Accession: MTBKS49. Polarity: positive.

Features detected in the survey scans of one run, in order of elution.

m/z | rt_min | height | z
184.984 | 15.24 | 5.5e1 | -
963.321 | 15.24 | 4.3e1 | -
701.266 | 15.24 | 4.3e1 | -
533.365 | 15.24 | 4.2e1 | -
226.177 | 15.24 | 3.5e1 | -
758.408 | 15.25 | 1.3e2 | -
724.407 | 15.25 | 8.6e1 | -
753.461 | 15.25 | 7.7e1 | -
1214.538 | 15.25 | 5.7e1 | -
884.970 | 15.25 | 4.6e1 | 1
811.392 | 15.25 | 4.4e1 | -
272.113 | 15.25 | 3.6e1 | -
707.437 | 15.25 | 3.6e1 | -
704.449 | 15.25 | 3.5e1 | -
628.273 | 15.25 | 3.5e1 | -
789.925 | 15.26 | 1.2e2 | 1
410.193 | 15.26 | 1.0e2 | 2
513.351 | 15.26 | 9.9e1 | 1
884.479 | 15.26 | 8.9e1 | -
699.413 | 15.26 | 7.6e1 | -
731.369 | 15.26 | 7.5e1 | -
769.402 | 15.26 | 7.2e1 | -
673.266 | 15.26 | 7.1e1 | -
660.273 | 15.26 | 6.7e1 | -
664.398 | 15.26 | 6.7e1 | 1
674.261 | 15.26 | 3.8e1 | -
774.395 | 15.26 | 3.7e1 | -
715.399 | 15.26 | 1.3e2 | -
725.438 | 15.26 | 1.1e2 | 1
531.365 | 15.26 | 9.3e1 | -
798.937 | 15.26 | 7.9e1 | 1
349.233 | 15.26 | 6.8e1 | -
773.378 | 15.26 | 5.5e1 | -
543.369 | 15.26 | 5.4e1 | -
749.390 | 15.26 | 5.1e1 | -
720.425 | 15.26 | 4.3e1 | -
573.380 | 15.26 | 4.1e1 | -
947.478 | 15.26 | 3.9e1 | -
735.389 | 15.27 | 1.1e2 | 1
751.381 | 15.27 | 1.1e2 | -
729.360 | 15.27 | 9.8e1 | -
475.297 | 15.27 | 9.0e1 | 1
640.259 | 15.27 | 8.9e1 | -
307.222 | 15.27 | 8.4e1 | -
727.456 | 15.27 | 7.7e1 | -
699.399 | 15.27 | 7.7e1 | -
615.406 | 15.27 | 7.5e1 | -
810.396 | 15.27 | 6.4e1 | -
656.264 | 15.27 | 6.2e1 | -
672.268 | 15.27 | 6.0e1 | -
690.400 | 15.27 | 5.9e1 | -
520.366 | 15.27 | 5.7e1 | -
516.347 | 15.27 | 4.9e1 | -
410.689 | 15.27 | 4.3e1 | -
631.385 | 15.27 | 3.8e1 | -
317.205 | 15.27 | 3.7e1 | -
435.277 | 15.27 | 3.5e1 | -
321.205 | 15.27 | 3.3e1 | -
659.267 | 15.28 | 1.3e2 | -
607.260 | 15.28 | 1.2e2 | -
776.424 | 15.28 | 1.1e2 | 1
627.271 | 15.28 | 9.1e1 | -
307.226 | 15.28 | 8.9e1 | -
711.344 | 15.28 | 8.8e1 | -
541.387 | 15.28 | 8.5e1 | 1
887.389 | 15.28 | 8.4e1 | -
633.409 | 15.28 | 7.7e1 | -
335.251 | 15.28 | 7.3e1 | -
886.419 | 15.28 | 7.3e1 | -
869.383 | 15.28 | 7.3e1 | -
809.427 | 15.28 | 7.0e1 | -
850.524 | 15.28 | 6.5e1 | -
349.128 | 15.28 | 6.3e1 | -
618.420 | 15.28 | 5.8e1 | -
605.230 | 15.28 | 5.7e1 | -
700.416 | 15.28 | 5.5e1 | -
858.520 | 15.28 | 5.3e1 | -
857.423 | 15.28 | 4.6e1 | -
418.196 | 15.28 | 4.3e1 | -
383.256 | 15.28 | 4.1e1 | -
863.547 | 15.29 | 1.2e2 | -
675.260 | 15.29 | 7.7e1 | -
731.386 | 15.29 | 7.3e1 | -
1213.529 | 15.29 | 5.5e1 | -
716.392 | 15.29 | 5.5e1 | -
660.412 | 15.29 | 5.0e1 | -
642.262 | 15.30 | 9.9e1 | -
695.359 | 15.30 | 7.5e1 | -
672.409 | 15.30 | 7.2e1 | -
879.546 | 15.30 | 5.9e1 | -
140.992 | 15.30 | 3.9e1 | -
487.330 | 15.31 | 4.4e1 | -
607.265 | 15.31 | 1.3e2 | -
864.557 | 15.31 | 5.3e1 | -
706.394 | 15.31 | 5.0e1 | -
644.272 | 15.31 | 4.4e1 | -
715.196 | 15.31 | 3.6e1 | -
586.427 | 15.31 | 3.5e1 | -
611.280 | 15.32 | 1.1e2 | -
262.250 | 15.32 | 5.7e1 | -
665.382 | 15.32 | 5.1e1 | -
710.446 | 15.32 | 3.7e1 | -
608.267 | 15.33 | 8.6e1 | -
571.460 | 15.33 | 5.4e1 | -
593.490 | 15.33 | 3.8e1 | 2
715.183 | 15.33 | 3.8e1 | -
404.215 | 15.33 | 3.5e1 | -
719.409 | 15.34 | 1.1e2 | 1
1000.611 | 15.34 | 9.7e1 | 1
517.367 | 15.34 | 7.4e1 | 1
809.540 | 15.34 | 4.8e1 | -
615.257 | 15.34 | 4.1e1 | -
634.406 | 15.34 | 3.8e1 | -
727.467 | 15.35 | 9.6e1 | -
590.476 | 15.35 | 8.9e1 | -
610.273 | 15.35 | 7.1e1 | -
754.454 | 15.35 | 6.1e1 | -
788.481 | 15.36 | 7.4e1 | -
705.405 | 15.36 | 6.8e1 | -
1001.596 | 15.36 | 5.8e1 | -
391.280 | 15.36 | 4.3e1 | -
738.424 | 15.37 | 9.0e1 | -
807.452 | 15.37 | 8.8e1 | -
401.197 | 15.37 | 6.9e1 | 2
739.418 | 15.37 | 5.4e1 | -
806.941 | 15.37 | 5.3e1 | 1
899.417 | 15.37 | 4.8e1 | -
872.537 | 15.37 | 3.6e1 | 1
586.438 | 15.37 | 3.5e1 | -
499.332 | 15.37 | 3.4e1 | -
858.428 | 15.37 | 3.3e1 | -
813.522 | 15.37 | 1.2e2 | 1
615.422 | 15.37 | 1.1e2 | -
808.531 | 15.37 | 1.1e2 | -
425.206 | 15.37 | 1.1e2 | 2
837.526 | 15.37 | 5.1e1 | -
880.563 | 15.37 | 4.6e1 | -
756.542 | 15.37 | 4.6e1 | -
383.156 | 15.37 | 4.4e1 | -
547.355 | 15.37 | 4.2e1 | -
851.426 | 15.37 | 3.7e1 | -
307.222 | 15.38 | 1.1e2 | -
631.452 | 15.38 | 9.6e1 | 1
381.254 | 15.38 | 8.6e1 | -
704.417 | 15.38 | 6.6e1 | -
836.536 | 15.38 | 6.5e1 | -
426.206 | 15.38 | 6.3e1 | 2
861.506 | 15.38 | 6.1e1 | -
760.427 | 15.38 | 5.9e1 | -
616.417 | 15.38 | 5.5e1 | -
638.289 | 15.38 | 4.3e1 | -
888.428 | 15.38 | 4.1e1 | -
819.480 | 15.39 | 9.6e1 | -
843.458 | 15.39 | 8.9e1 | -
854.552 | 15.39 | 8.6e1 | 1
381.154 | 15.39 | 7.8e1 | -
899.391 | 15.39 | 6.1e1 | -
877.560 | 15.39 | 5.7e1 | 1
712.439 | 15.39 | 5.3e1 | -
714.446 | 15.39 | 4.9e1 | -
547.364 | 15.39 | 4.2e1 | -
565.414 | 15.39 | 4.1e1 | -
663.379 | 15.39 | 4.1e1 | -
598.405 | 15.39 | 3.9e1 | -
985.567 | 15.39 | 3.9e1 | -
539.363 | 15.39 | 3.8e1 | -
894.567 | 15.40 | 1.3e2 | 1
631.442 | 15.40 | 9.3e1 | -
901.415 | 15.40 | 6.5e1 | -
705.414 | 15.40 | 6.3e1 | -
697.371 | 15.40 | 5.0e1 | -
821.951 | 15.40 | 4.6e1 | 1
383.147 | 15.40 | 4.4e1 | -
869.382 | 15.40 | 4.1e1 | -
806.952 | 15.40 | 3.9e1 | -
841.549 | 15.40 | 3.4e1 | -
146.980 | 15.40 | 3.3e1 | -
759.416 | 15.41 | 1.1e2 | -
821.467 | 15.41 | 1.0e2 | -
770.496 | 15.41 | 7.3e1 | -
597.407 | 15.41 | 6.2e1 | -
719.394 | 15.41 | 5.3e1 | -
842.410 | 15.41 | 5.3e1 | -
850.555 | 15.41 | 5.2e1 | -
849.416 | 15.41 | 3.3e1 | -
754.458 | 15.42 | 7.8e1 | -
750.415 | 15.42 | 7.7e1 | -
539.370 | 15.42 | 4.6e1 | -
177.052 | 15.42 | 6.3e1 | -
138.977 | 15.42 | 5.7e1 | -
671.274 | 15.42 | 5.1e1 | -
337.268 | 15.42 | 3.2e1 | -
740.477 | 15.43 | 6.5e1 | -
714.457 | 15.43 | 6.4e1 | -
515.335 | 15.43 | 5.0e1 | -
775.512 | 15.43 | 4.6e1 | -
228.194 | 15.43 | 4.5e1 | -
618.406 | 15.43 | 4.2e1 | -
706.414 | 15.43 | 4.2e1 | 1
244.186 | 15.43 | 3.3e1 | -
